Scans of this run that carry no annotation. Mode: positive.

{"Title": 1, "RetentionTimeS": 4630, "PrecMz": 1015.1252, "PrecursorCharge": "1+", "ms2": {"366.2055": 15,"409.2334": 10,"507.5339": 11,"608.6753": 12,"646.7823": 11,"661.6660": 12,"663.8016": 10,"715.9800": 15,"810.7919": 11,"846.7279": 10,"853.9392": 10,"865.7585": 28,"913.8855": 10,"929.2814": 12,"930.8440": 12,"936.8939": 22,"941.1151": 37,"955.6814": 26,"956.8752": 31,"958.4117": 11,"972.5398": 20,"979.4038": 20,"981.2548": 14,"985.2114": 11,"995.0704": 16,"997.0927": 100,"998.1714": 71,"999.1769": 14}}

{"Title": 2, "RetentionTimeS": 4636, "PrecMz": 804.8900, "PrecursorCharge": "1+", "ms2": {"91.9215": 4,"104.0900": 4,"124.9992": 5,"163.9983": 4,"167.1344": 4,"184.0737": 100,"185.0774": 10,"240.2766": 4,"282.3149": 6,"296.3327": 6,"300.3261": 33,"333.2444": 4,"338.3800": 12,"340.3909": 6,"351.6631": 5,"356.3886": 47,"364.1528": 5,"411.8270": 5,"542.8594": 5,"595.8467": 4,"786.8762": 5,"804.8987": 49}}

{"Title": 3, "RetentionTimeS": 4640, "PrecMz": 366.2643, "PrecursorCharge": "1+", "ms2": {"196.2172": 4,"198.1541": 4,"213.0350": 4,"237.2310": 6,"239.2314": 4,"251.3161": 5,"254.1915": 4,"264.2389": 5,"265.2770": 4,"268.3267": 4,"278.0385": 6,"279.1995": 7,"288.2624": 6,"294.1396": 5,"303.3345": 7,"305.2644": 6,"306.2039": 54,"307.1971": 14,"308.3144": 7,"309.2778": 6,"320.1430": 10,"321.3293": 4,"322.2803": 19,"323.0952": 4,"324.2723": 16,"330.3494": 5,"348.3347": 100,"349.3976": 31}}

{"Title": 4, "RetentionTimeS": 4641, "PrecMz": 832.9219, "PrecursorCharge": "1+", "ms2": {"124.9995": 3,"184.0737": 100,"185.0774": 13,"282.3146": 2,"300.3262": 22,"328.3625": 3,"338.3787": 32,"355.0697": 2,"649.5043": 3,"744.8312": 3,"745.4710": 3,"814.9128": 3,"832.9263": 44}}

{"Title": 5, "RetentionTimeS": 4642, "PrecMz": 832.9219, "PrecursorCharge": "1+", "ms2": {"184.0246": 8,"282.2771": 2,"300.3166": 100,"338.3822": 6,"355.0782": 7,"356.1338": 3,"678.8040": 3,"744.9525": 4,"745.6184": 3,"772.9271": 3,"773.7009": 4,"814.9254": 19,"815.9093": 7}}

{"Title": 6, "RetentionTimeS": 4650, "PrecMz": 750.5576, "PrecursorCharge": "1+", "ms2": {"282.3521": 3,"361.2657": 5,"364.2580": 5,"388.3655": 4,"390.2720": 29,"412.4434": 7,"549.7172": 6,"550.7648": 3,"576.6575": 11,"577.7466": 16,"578.7878": 14,"579.8344": 19,"580.7715": 7,"595.8110": 5,"609.7712": 6,"618.6677": 3,"626.7610": 12,"627.6587": 6,"652.7076": 10,"690.4996": 5,"691.2800": 4,"692.7174": 4,"707.5123": 100,"708.6808": 3,"714.6302": 3,"732.2216": 10,"732.9083": 20,"733.7797": 4}}

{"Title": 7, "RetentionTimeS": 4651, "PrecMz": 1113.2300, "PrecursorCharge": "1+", "ms2": {"291.1271": 2,"601.9005": 5,"701.0599": 3,"727.6874": 3,"747.0061": 4,"782.8668": 3,"795.2617": 2,"804.8010": 2,"820.8739": 2,"823.8145": 2,"831.9547": 3,"929.9904": 3,"1010.0208": 8,"1013.9966": 2,"1039.2379": 2,"1051.0969": 3,"1053.3303": 8,"1056.7435": 3,"1059.2129": 5,"1067.4838": 2,"1069.3148": 7,"1075.7996": 4,"1081.6444": 6,"1083.5122": 6,"1085.2885": 2,"1095.1957": 34,"1096.1445": 16,"1113.2300": 100}}

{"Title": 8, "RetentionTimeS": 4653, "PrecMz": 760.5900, "ms2": {"184.0332": 100,"184.7815": 2,"281.1318": 2,"505.2254": 2,"619.7290": 2,"702.6709": 2,"742.7467": 7,"743.6777": 4}}

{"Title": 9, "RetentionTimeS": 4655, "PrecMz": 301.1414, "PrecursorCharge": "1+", "ms2": {"123.1343": 4,"137.1696": 4,"141.8207": 3,"143.1778": 5,"153.1921": 3,"173.2001": 3,"179.0307": 4,"197.1169": 7,"199.2089": 12,"201.1082": 5,"217.2635": 3,"226.1477": 5,"231.2432": 5,"232.1390": 3,"235.2435": 5,"240.2750": 56,"241.2077": 27,"243.0964": 13,"245.1963": 5,"256.3042": 5,"257.2477": 6,"258.2676": 3,"259.2640": 9,"263.1653": 4,"273.2589": 11,"274.1398": 5,"283.3341": 100,"284.2850": 18}}

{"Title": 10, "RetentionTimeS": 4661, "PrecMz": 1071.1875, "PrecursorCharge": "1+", "ms2": {"351.3543": 5,"504.6094": 3,"625.3093": 5,"647.7857": 4,"698.6450": 5,"755.3575": 6,"757.8517": 4,"789.0995": 5,"899.4351": 5,"908.8127": 4,"923.5822": 4,"927.9070": 5,"950.4603": 5,"955.8175": 4,"963.9847": 7,"969.8655": 4,"993.2070": 4,"995.9442": 4,"1010.0797": 5,"1011.1072": 11,"1011.9581": 8,"1012.8700": 7,"1036.2040": 8,"1051.3394": 3,"1052.4935": 17,"1053.5818": 62,"1054.3198": 100,"1055.7628": 4}}

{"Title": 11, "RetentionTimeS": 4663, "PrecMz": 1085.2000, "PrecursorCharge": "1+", "ms2": {"354.2325": 8,"633.8714": 9,"657.8317": 9,"738.2124": 10,"757.6927": 7,"761.4568": 7,"783.9772": 7,"803.7231": 9,"832.5986": 9,"913.1334": 9,"931.0773": 8,"936.0679": 11,"968.9835": 10,"984.1061": 8,"987.4601": 8,"998.0740": 8,"1007.2009": 7,"1008.2529": 7,"1025.1407": 21,"1026.3047": 16,"1027.1034": 19,"1040.2943": 8,"1041.2440": 10,"1048.3582": 9,"1050.2126": 13,"1051.3481": 7,"1067.2898": 98,"1068.3909": 100}}

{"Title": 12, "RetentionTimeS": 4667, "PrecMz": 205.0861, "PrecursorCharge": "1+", "ms2": {"100.8690": 65,"121.1023": 84,"163.0093": 83,"187.1117": 100}}

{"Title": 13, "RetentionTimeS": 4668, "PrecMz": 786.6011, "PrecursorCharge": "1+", "ms2": {"184.0409": 100,"522.4915": 2,"645.6813": 3,"726.9486": 2,"728.0071": 2,"728.7513": 5,"768.8439": 7,"769.7009": 3}}

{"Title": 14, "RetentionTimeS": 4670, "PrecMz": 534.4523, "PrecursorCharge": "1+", "ms2": {"330.4110": 5,"393.4289": 11,"415.8779": 35,"416.8944": 8,"431.5128": 7,"432.4961": 5,"433.9339": 18,"445.1851": 5,"446.0829": 6,"447.1558": 7,"448.4391": 6,"449.3920": 6,"473.3818": 9,"474.2031": 37,"475.0419": 40,"476.1714": 31,"478.3933": 5,"488.5107": 5,"490.1060": 18,"491.1202": 10,"492.2799": 11,"493.1500": 12,"498.3627": 8,"499.4794": 8,"516.4719": 100,"517.3511": 50,"518.1595": 9,"525.6810": 7}}

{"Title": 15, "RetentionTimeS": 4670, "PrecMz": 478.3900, "ms2": {"263.9021": 2,"304.9045": 15,"322.9149": 33,"337.2725": 2,"360.8394": 28,"418.8574": 9,"419.8530": 100,"437.8626": 3}}

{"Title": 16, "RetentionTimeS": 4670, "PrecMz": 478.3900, "ms2": {"253.9789": 5,"267.1215": 7,"337.3062": 14,"361.0047": 8,"371.3159": 9,"374.2746": 5,"376.3318": 5,"403.3267": 5,"405.9694": 6,"418.2009": 17,"419.3922": 29,"420.3802": 12,"421.3416": 8,"422.3894": 4,"433.4284": 11,"434.4901": 6,"435.2911": 5,"436.1280": 8,"437.1098": 5,"442.3185": 7,"443.3941": 8,"445.2623": 5,"447.5157": 7,"450.5046": 7,"459.4568": 8,"460.4146": 100,"461.3188": 62,"469.0238": 11}}

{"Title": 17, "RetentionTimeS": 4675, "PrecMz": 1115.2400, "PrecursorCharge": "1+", "ms2": {"372.3463": 21,"511.5136": 15,"530.7065": 22,"555.5452": 36,"606.8005": 35,"611.2710": 41,"654.7001": 26,"782.1211": 60,"792.8777": 15,"795.5304": 18,"832.0381": 38,"855.5908": 25,"861.2893": 30,"903.7822": 24,"913.6215": 16,"933.9700": 21,"986.8718": 27,"1026.9730": 33,"1032.2922": 37,"1037.8448": 16,"1040.8239": 18,"1055.8169": 100,"1068.2650": 29,"1070.3575": 47,"1073.8516": 34,"1079.1531": 17,"1097.2196": 63,"1098.4955": 50}}

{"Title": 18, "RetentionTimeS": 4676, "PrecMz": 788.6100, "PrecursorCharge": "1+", "ms2": {"184.0307": 100,"185.0517": 6,"506.3959": 3,"603.6062": 28,"728.5066": 3,"730.7188": 2,"745.5289": 2,"770.1838": 8,"770.8936": 8,"771.7968": 4}}

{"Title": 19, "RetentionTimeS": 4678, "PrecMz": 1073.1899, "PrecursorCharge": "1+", "ms2": {"366.4038": 11,"372.9461": 12,"427.3575": 11,"513.3328": 11,"588.6743": 11,"627.7134": 14,"705.6699": 18,"746.7122": 11,"761.7096": 13,"792.7631": 12,"818.0677": 15,"834.8687": 13,"872.0546": 13,"881.0077": 20,"956.0905": 12,"970.0457": 15,"971.0233": 12,"986.2631": 16,"997.9146": 16,"1010.9344": 21,"1013.0441": 54,"1013.9548": 28,"1014.9512": 23,"1029.4528": 11,"1038.3783": 11,"1055.1277": 72,"1056.1167": 100,"1056.7924": 19}}

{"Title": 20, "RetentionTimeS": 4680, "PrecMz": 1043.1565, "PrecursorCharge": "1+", "ms2": {"480.2412": 7,"521.5942": 9,"673.7446": 8,"677.7155": 7,"694.3435": 7,"734.9327": 10,"751.5947": 11,"791.5929": 13,"804.1832": 8,"815.4750": 15,"824.9030": 10,"857.8033": 7,"898.0143": 7,"914.0651": 10,"957.8506": 18,"958.7194": 25,"971.2457": 22,"981.3555": 11,"983.0314": 33,"985.0964": 19,"999.1331": 24,"1000.9993": 7,"1009.8506": 12,"1010.9292": 14,"1015.9150": 9,"1025.0422": 61,"1026.1703": 100,"1028.0692": 9}}

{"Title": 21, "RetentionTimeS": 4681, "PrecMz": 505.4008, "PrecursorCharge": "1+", "ms2": {"195.1937": 6,"281.1600": 10,"282.0519": 6,"283.0667": 15,"287.3387": 6,"297.1371": 7,"331.3912": 7,"343.2078": 6,"364.4083": 8,"389.2143": 7,"403.1938": 9,"417.2542": 14,"418.1973": 7,"419.3202": 11,"420.0304": 8,"421.0656": 8,"423.2747": 7,"445.2964": 46,"446.1513": 16,"447.4229": 31,"462.1928": 14,"469.3883": 17,"475.1087": 7,"487.4457": 100,"488.4652": 24,"489.1636": 11,"496.5350": 7,"497.1666": 8}}

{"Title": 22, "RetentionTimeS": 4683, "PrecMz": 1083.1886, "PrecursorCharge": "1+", "ms2": {"534.5172": 9,"747.8608": 8,"756.8698": 6,"801.7036": 7,"815.0208": 12,"817.3132": 7,"824.1649": 6,"827.0652": 9,"828.2354": 9,"842.0168": 10,"843.8376": 7,"883.9148": 6,"910.5208": 9,"981.0240": 7,"981.8292": 11,"995.0688": 15,"998.6416": 10,"1009.1606": 6,"1021.2880": 9,"1023.2633": 14,"1023.9965": 9,"1025.3961": 8,"1041.3333": 8,"1047.4600": 19,"1048.3938": 24,"1064.4949": 14,"1065.2378": 78,"1066.2964": 100}}

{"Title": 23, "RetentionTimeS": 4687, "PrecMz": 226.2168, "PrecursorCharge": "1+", "ms2": {"100.1254": 18,"122.1560": 3,"123.1554": 3,"141.1494": 15,"150.1234": 20,"166.1285": 44,"167.1478": 100,"167.9190": 17,"180.2273": 3,"182.1393": 3,"184.1371": 12,"185.0851": 3,"190.1993": 2,"192.2391": 3,"198.1861": 2,"208.1534": 50,"209.2467": 18}}

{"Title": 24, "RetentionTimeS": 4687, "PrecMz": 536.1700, "ms2": {"149.0451": 36,"167.0557": 14,"221.0844": 8,"223.0635": 8,"225.0428": 2,"239.0949": 7,"281.0515": 45,"297.0807": 2,"299.0621": 100,"302.9106": 5,"304.9042": 3,"320.9196": 12,"322.9149": 5,"341.0186": 6,"344.9771": 12,"358.8445": 6,"359.0289": 17,"392.8518": 2,"415.0371": 52,"417.8577": 29,"419.8538": 2,"433.8517": 3,"434.8611": 7,"451.8632": 8,"453.8580": 2,"476.8709": 66,"477.8745": 5,"503.1084": 9}}

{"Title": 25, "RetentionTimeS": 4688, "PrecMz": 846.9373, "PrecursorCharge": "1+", "ms2": {"94.9533": 1,"99.9427": 1,"181.2028": 1,"184.0735": 42,"185.0765": 6,"270.2561": 1,"274.0288": 1,"285.6926": 1,"295.7227": 1,"296.1082": 1,"338.3840": 2,"356.3892": 27,"361.2084": 1,"475.6853": 1,"534.5954": 3,"575.5029": 1,"590.6553": 4,"593.7155": 1,"777.9849": 1,"826.3272": 1,"828.9269": 3,"829.9277": 1,"832.6288": 1,"846.9381": 100}}

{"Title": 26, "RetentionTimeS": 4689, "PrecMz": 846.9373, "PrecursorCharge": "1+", "ms2": {"356.3939": 100,"575.6353": 3,"786.9672": 2,"787.7828": 4,"828.9407": 10,"829.9343": 7}}

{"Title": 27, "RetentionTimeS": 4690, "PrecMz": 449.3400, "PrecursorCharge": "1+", "ms2": {"99.1325": 7,"141.1794": 32,"142.1625": 30,"149.9394": 9,"182.1633": 6,"289.2801": 25,"290.2154": 34,"291.2390": 48,"308.1718": 14,"337.2823": 8,"349.7515": 6,"361.3006": 7,"362.4019": 8,"365.2839": 7,"389.2289": 35,"390.3422": 17,"391.2874": 22,"392.2033": 7,"405.3331": 9,"406.2766": 6,"407.4704": 16,"413.3673": 14,"414.3491": 9,"422.3324": 10,"431.4013": 100,"432.3394": 40,"433.2339": 12,"440.0670": 11}}

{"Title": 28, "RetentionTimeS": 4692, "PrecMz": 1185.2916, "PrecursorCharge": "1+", "ms2": {"531.4407": 14,"786.9087": 10,"829.8658": 11,"831.0764": 11,"835.4165": 12,"837.7086": 12,"842.5458": 12,"847.4744": 10,"886.5157": 15,"955.9783": 13,"991.8134": 15,"998.2849": 11,"1001.9629": 11,"1056.7174": 19,"1066.8571": 9,"1098.8544": 22,"1100.1141": 26,"1100.9753": 17,"1111.5602": 15,"1125.6084": 49,"1127.1462": 34,"1130.8369": 13,"1141.7349": 11,"1145.7369": 10,"1150.2255": 10,"1167.3472": 66,"1168.5435": 100,"1171.9825": 13}}

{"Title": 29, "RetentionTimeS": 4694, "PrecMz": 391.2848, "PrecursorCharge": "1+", "ms2": {"113.0748": 31,"148.9599": 88,"166.9681": 16,"251.1065": 2,"260.9978": 21,"277.9202": 2,"279.1246": 100,"373.3453": 7,"374.2080": 2}}

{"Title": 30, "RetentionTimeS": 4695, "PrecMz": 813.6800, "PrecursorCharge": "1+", "ms2": {"184.0499": 100,"184.9220": 3,"208.1425": 4,"606.7928": 6,"628.5760": 3,"715.7147": 4,"726.5123": 8,"728.7843": 3,"752.0912": 2,"753.8180": 4,"754.6304": 3,"769.6736": 2,"777.9126": 3,"795.8867": 49}}

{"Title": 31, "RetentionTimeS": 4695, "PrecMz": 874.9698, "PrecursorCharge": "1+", "ms2": {"95.0858": 3,"106.9019": 2,"172.8354": 2,"184.0736": 28,"185.0769": 5,"229.2564": 2,"265.2548": 3,"268.2998": 20,"282.3116": 3,"296.3330": 3,"300.3265": 48,"324.3633": 13,"331.7685": 2,"332.0364": 2,"338.3779": 22,"382.7548": 2,"458.9031": 2,"575.5039": 19,"577.5159": 4,"603.5363": 9,"621.2061": 3,"789.5201": 5,"856.9647": 5,"863.2978": 2,"874.9694": 100}}

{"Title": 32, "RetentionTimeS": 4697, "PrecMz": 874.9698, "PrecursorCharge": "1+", "ms2": {"300.3072": 100,"301.0251": 5,"575.5648": 22,"576.8730": 2,"577.6896": 4,"601.6138": 6,"603.7006": 17,"605.7187": 2,"689.8936": 3,"720.9487": 2,"787.2036": 2,"789.8031": 3,"790.7405": 4,"814.8419": 4,"840.0298": 3,"843.0220": 4,"856.9467": 14,"857.9652": 17}}

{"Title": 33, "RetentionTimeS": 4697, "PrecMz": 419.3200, "ms2": {"117.0701": 13,"149.0235": 19,"197.0784": 2,"335.8317": 2,"359.8363": 4,"360.8395": 100,"378.8509": 4}}

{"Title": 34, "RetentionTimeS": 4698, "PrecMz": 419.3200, "ms2": {"127.0499": 44,"149.0066": 12,"197.0710": 3,"219.1702": 3,"221.0535": 8,"261.1334": 5,"273.9607": 4,"275.1282": 100,"279.1311": 3,"287.1323": 3,"289.1652": 9,"293.2337": 28,"297.1086": 16,"334.0082": 5,"344.3326": 3,"345.2592": 9,"359.2279": 21,"360.1298": 8,"361.0302": 12,"373.3796": 5,"374.4410": 3,"375.2408": 4,"376.3042": 4,"377.2925": 5,"383.2662": 4,"401.2686": 45,"402.3126": 10,"410.2871": 4}}

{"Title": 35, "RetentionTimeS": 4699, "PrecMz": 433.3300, "ms2": {"98.9844": 100,"123.1173": 2,"149.0235": 6,"208.9533": 23,"210.9504": 31,"212.9483": 4,"320.9194": 6,"322.9179": 2,"392.8534": 2}}

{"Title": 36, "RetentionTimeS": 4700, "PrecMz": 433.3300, "ms2": {"127.0959": 24,"141.1384": 25,"149.0794": 11,"209.2234": 5,"210.9408": 15,"275.2951": 45,"285.1726": 4,"288.2550": 10,"289.2467": 42,"293.1674": 21,"307.2776": 8,"318.9821": 20,"320.1827": 4,"321.0675": 100,"322.1709": 12,"322.9700": 69,"323.9943": 8,"330.3001": 5,"345.3172": 8,"373.2338": 21,"374.2198": 7,"375.3570": 10,"389.3204": 8,"390.3758": 5,"397.3867": 5,"403.1068": 6,"415.3530": 63,"416.3383": 27}}

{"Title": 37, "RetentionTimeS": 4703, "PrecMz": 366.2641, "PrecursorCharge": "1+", "ms2": {"231.8014": 6,"237.2635": 7,"239.1683": 6,"248.2076": 8,"254.2418": 10,"263.1814": 10,"277.2359": 6,"279.2095": 10,"280.1324": 6,"281.0674": 11,"285.2272": 6,"290.0825": 6,"303.2664": 8,"306.1443": 47,"307.1675": 19,"308.1383": 17,"309.2315": 11,"320.1336": 15,"321.3822": 10,"322.2301": 11,"323.2769": 14,"324.3107": 20,"330.2701": 6,"331.3698": 7,"338.3740": 13,"348.3118": 100,"349.2702": 36,"357.3577": 5}}

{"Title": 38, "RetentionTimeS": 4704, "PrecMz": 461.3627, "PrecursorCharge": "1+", "ms2": {"85.1124": 26,"99.0616": 24,"113.0801": 4,"141.1051": 54,"149.0359": 8,"155.1174": 35,"255.2253": 5,"287.8744": 4,"289.1263": 100,"300.0621": 5,"303.0833": 63,"307.2370": 34,"321.1741": 27,"329.2756": 4,"375.7289": 5,"400.6806": 4,"401.3488": 17,"402.1493": 5,"403.2975": 14,"405.2431": 8,"419.2845": 7,"420.0896": 5,"425.4525": 5,"429.4829": 6,"442.7382": 4,"443.4128": 53,"444.2513": 20,"452.8856": 4}}

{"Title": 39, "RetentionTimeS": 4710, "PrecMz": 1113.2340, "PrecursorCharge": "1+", "ms2": {"296.2756": 3,"487.3565": 4,"526.5140": 4,"699.5358": 3,"755.8285": 8,"775.5623": 4,"809.0245": 4,"816.0184": 6,"828.8801": 3,"848.1978": 4,"852.9977": 6,"883.2052": 6,"939.1471": 5,"942.5723": 4,"989.0682": 5,"1005.8800": 6,"1013.1124": 4,"1030.6554": 4,"1052.9835": 10,"1054.0463": 11,"1069.7910": 8,"1078.4015": 3,"1083.3695": 9,"1085.3586": 6,"1094.9266": 5,"1095.6034": 7,"1096.2787": 13,"1113.2174": 100}}

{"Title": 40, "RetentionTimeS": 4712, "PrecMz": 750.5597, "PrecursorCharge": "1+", "ms2": {"361.3918": 3,"390.3442": 16,"412.3283": 9,"459.3213": 2,"596.9518": 2,"609.6336": 7,"620.2869": 2,"626.6573": 22,"627.5262": 4,"630.6014": 3,"632.6116": 3,"638.5470": 3,"652.7158": 8,"661.8042": 3,"663.5193": 5,"665.5171": 3,"690.2933": 8,"691.1213": 5,"692.3527": 5,"707.0177": 3,"707.6494": 100,"708.6748": 2,"715.0929": 4,"715.8910": 3,"720.2991": 2,"732.0398": 6,"732.7225": 19,"733.6876": 8}}

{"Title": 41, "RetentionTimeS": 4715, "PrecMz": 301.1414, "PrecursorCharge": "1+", "ms2": {"128.1342": 4,"140.1529": 5,"155.9432": 6,"179.0544": 5,"187.8884": 6,"211.2460": 3,"212.2249": 9,"213.1021": 6,"214.2338": 4,"217.1620": 6,"223.2105": 5,"230.0190": 4,"231.2455": 4,"238.9362": 4,"241.2170": 39,"242.2926": 6,"243.2755": 9,"245.2046": 4,"255.0969": 11,"256.1696": 3,"257.1272": 18,"259.2241": 16,"265.2042": 7,"266.2344": 10,"273.2699": 9,"282.2167": 18,"283.2018": 100,"284.2579": 17}}

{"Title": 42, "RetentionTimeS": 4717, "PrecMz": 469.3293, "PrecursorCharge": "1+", "ms2": {"213.1663": 7,"329.2872": 51,"351.3192": 11,"381.2211": 14,"384.2467": 13,"385.2720": 17,"391.1702": 8,"395.3331": 11,"398.3452": 10,"409.2544": 47,"410.2604": 25,"411.3823": 20,"425.1868": 21,"426.1947": 10,"427.3311": 12,"433.1621": 8,"450.3665": 17,"451.3776": 100,"452.4005": 59,"461.2136": 10}}

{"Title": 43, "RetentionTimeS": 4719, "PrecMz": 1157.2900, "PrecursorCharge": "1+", "ms2": {"327.1949": 22,"465.3019": 26,"547.7915": 14,"559.2709": 16,"653.6669": 15,"716.9039": 19,"740.6542": 15,"776.7263": 14,"782.6567": 26,"788.6183": 30,"808.9305": 15,"809.9675": 31,"837.7434": 37,"938.3197": 14,"968.7412": 29,"974.8849": 32,"1026.2904": 27,"1053.7465": 22,"1068.4110": 29,"1073.0663": 21,"1075.3312": 14,"1083.6886": 37,"1096.9314": 24,"1100.2632": 17,"1113.1595": 22,"1121.5011": 49,"1131.6683": 12,"1139.4296": 100}}

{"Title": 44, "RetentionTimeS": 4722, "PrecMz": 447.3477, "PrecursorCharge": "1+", "ms2": {"85.0783": 16,"99.1093": 14,"141.0824": 67,"148.9727": 5,"288.2529": 10,"289.1575": 100,"290.0100": 2,"307.2202": 28,"387.1438": 3,"429.3602": 3,"431.1047": 7}}

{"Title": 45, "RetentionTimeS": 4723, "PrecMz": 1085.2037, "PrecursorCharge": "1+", "ms2": {"549.6083": 8,"575.6558": 5,"710.6537": 5,"715.6946": 6,"772.8954": 9,"832.7107": 5,"863.5455": 8,"882.8970": 5,"939.0662": 8,"939.9612": 6,"940.8763": 6,"943.9478": 7,"955.1553": 8,"965.2267": 6,"967.1602": 6,"968.0579": 7,"981.2209": 7,"995.9786": 8,"1000.2649": 7,"1025.1259": 13,"1026.0188": 16,"1027.0504": 12,"1040.2189": 8,"1051.3870": 8,"1055.0304": 9,"1065.4835": 7,"1067.0735": 30,"1068.1144": 100}}

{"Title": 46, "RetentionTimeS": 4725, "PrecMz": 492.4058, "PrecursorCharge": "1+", "ms2": {"366.1696": 4,"367.3659": 4,"371.1273": 7,"391.7227": 5,"393.1631": 5,"403.1842": 6,"404.4022": 4,"405.3188": 4,"407.3125": 10,"418.3018": 6,"419.2210": 8,"420.0183": 4,"421.4037": 4,"426.1477": 5,"432.0513": 39,"433.0669": 18,"434.3138": 13,"446.7703": 11,"447.4376": 100,"448.4324": 10,"449.5031": 9,"450.5374": 4,"451.2137": 7,"456.3535": 5,"462.2612": 9,"474.3648": 81,"475.2943": 41,"483.7791": 14}}

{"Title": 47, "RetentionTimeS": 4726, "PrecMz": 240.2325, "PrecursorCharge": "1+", "ms2": {"100.1095": 35,"141.1635": 8,"164.1364": 5,"180.0587": 7,"181.1520": 100,"182.1060": 3,"198.1870": 4,"222.1379": 13,"223.1241": 6}}

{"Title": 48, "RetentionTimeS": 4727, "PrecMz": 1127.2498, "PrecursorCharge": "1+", "ms2": {"566.9597": 6,"585.2963": 7,"669.1261": 8,"689.2885": 13,"710.1553": 8,"714.7764": 9,"764.0082": 11,"768.2755": 17,"782.9170": 6,"788.2380": 7,"790.6858": 9,"811.6787": 17,"822.9229": 10,"827.1818": 12,"840.9672": 8,"845.2555": 9,"871.8564": 13,"896.1903": 7,"898.0377": 7,"973.4575": 8,"1027.3591": 11,"1039.6650": 14,"1067.8429": 48,"1080.9285": 10,"1091.1559": 11,"1092.2971": 10,"1109.3312": 100,"1110.5006": 34}}

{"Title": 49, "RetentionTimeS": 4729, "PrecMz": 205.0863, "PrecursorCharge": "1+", "ms2": {"81.0679": 4,"98.9580": 8,"117.1094": 6,"121.1166": 4,"130.1519": 4,"137.1632": 3,"143.1620": 5,"149.0512": 100,"160.1635": 3,"161.1494": 10,"163.0258": 21,"163.9681": 5,"174.1376": 3,"175.0953": 18,"177.1751": 5,"187.1518": 37,"188.1191": 12}}

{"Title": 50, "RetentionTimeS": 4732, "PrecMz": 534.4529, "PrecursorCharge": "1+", "ms2": {"296.3685": 7,"393.3081": 9,"415.9443": 29,"416.9561": 8,"430.0448": 5,"431.1599": 6,"435.0062": 4,"446.4999": 7,"449.3890": 13,"456.3771": 6,"457.4193": 4,"458.3814": 5,"461.0768": 6,"474.1554": 55,"475.0539": 38,"476.1126": 26,"477.5757": 5,"488.6801": 6,"490.1678": 10,"491.3458": 12,"492.1780": 14,"492.8388": 7,"498.5177": 10,"499.3635": 7,"504.6739": 5,"516.4813": 100,"517.4053": 30,"525.5789": 8}}

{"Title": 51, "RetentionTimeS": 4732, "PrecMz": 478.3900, "ms2": {"263.9016": 5,"281.9123": 3,"304.9047": 11,"322.9151": 34,"359.8471": 2,"360.8392": 29,"418.8553": 15,"419.8531": 100,"437.8609": 3}}

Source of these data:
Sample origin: Homo sapiens
Instrument: LTQ Orbitrap Velos
Run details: material: primary human airway epithelial cells; time: 0 h; extract: MPLEx chloroform/methanol, lipid phase; treatment: mock infection; method: lipidomics, positive mode, LC-MS/MS, LTQ Orbitrap Velos
Title: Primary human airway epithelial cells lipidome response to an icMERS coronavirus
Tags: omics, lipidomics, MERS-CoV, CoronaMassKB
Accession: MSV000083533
